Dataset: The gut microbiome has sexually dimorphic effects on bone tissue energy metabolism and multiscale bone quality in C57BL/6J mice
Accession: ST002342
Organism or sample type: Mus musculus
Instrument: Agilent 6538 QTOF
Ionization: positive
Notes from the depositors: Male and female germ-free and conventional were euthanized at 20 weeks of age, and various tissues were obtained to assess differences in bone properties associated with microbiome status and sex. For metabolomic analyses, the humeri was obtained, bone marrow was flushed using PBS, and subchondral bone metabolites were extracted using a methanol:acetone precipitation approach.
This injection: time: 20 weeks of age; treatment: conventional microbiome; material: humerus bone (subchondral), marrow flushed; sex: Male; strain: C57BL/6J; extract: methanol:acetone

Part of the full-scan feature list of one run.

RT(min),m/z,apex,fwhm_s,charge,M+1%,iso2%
5.77,476.269,5.0e3,12,-,-,-
5.79,199.985,3.3e3,14,-,-,-
5.84,206.020,8.1e3,29,-,-,-
5.84,627.526,5.4e3,12,1,42,-
5.84,112.895,2.8e3,8,-,-,-
5.84,124.349,2.2e3,8,-,-,-
5.84,198.125,2.1e3,11,-,-,-
5.86,965.539,5.5e3,8,1,62,-
5.86,126.961,5.2e3,16,-,-,-
5.86,491.786,4.2e3,7,-,-,-
5.86,909.534,3.8e3,12,1,65,-
5.86,981.511,2.7e3,5,-,-,-
5.88,228.002,3.4e3,16,-,-,-
5.93,266.051,7.2e3,33,-,-,-
5.93,854.560,7.1e3,11,1,62,-
5.93,449.138,5.2e3,10,-,-,-
5.93,141.933,2.3e3,11,-,-,-
5.95,288.032,8.8e3,30,-,-,-
5.95,139.100,7.9e3,20,-,-,-
5.95,198.081,7.1e3,27,-,-,-
5.95,449.146,5.1e3,10,-,-,-
5.95,790.566,4.8e3,8,-,-,-
5.95,236.038,4.5e3,19,-,-,-
5.95,325.990,3.8e3,25,-,-,-
5.95,114.088,2.7e3,54,-,-,-
5.95,124.357,2.3e3,10,-,-,-
5.95,123.154,2.1e3,14,-,-,-
5.97,852.541,7.6e3,10,1,52,-
5.97,856.572,6.3e3,10,1,45,-
5.97,162.109,4.2e3,64,-,-,-
6.02,844.516,4.3e3,7,-,-,-
6.02,495.123,3.8e3,18,-,-,-
6.02,886.500,3.8e3,7,-,-,-
6.04,792.582,5.3e3,8,-,-,-
6.04,176.099,3.6e3,15,-,-,-
6.04,208.112,3.4e3,25,-,-,-
6.04,479.325,3.4e3,8,-,-,-
6.06,768.583,8.4e3,11,1,50,53
6.06,778.526,5.2e3,8,-,-,-
6.09,513.799,6.2e3,7,-,-,-
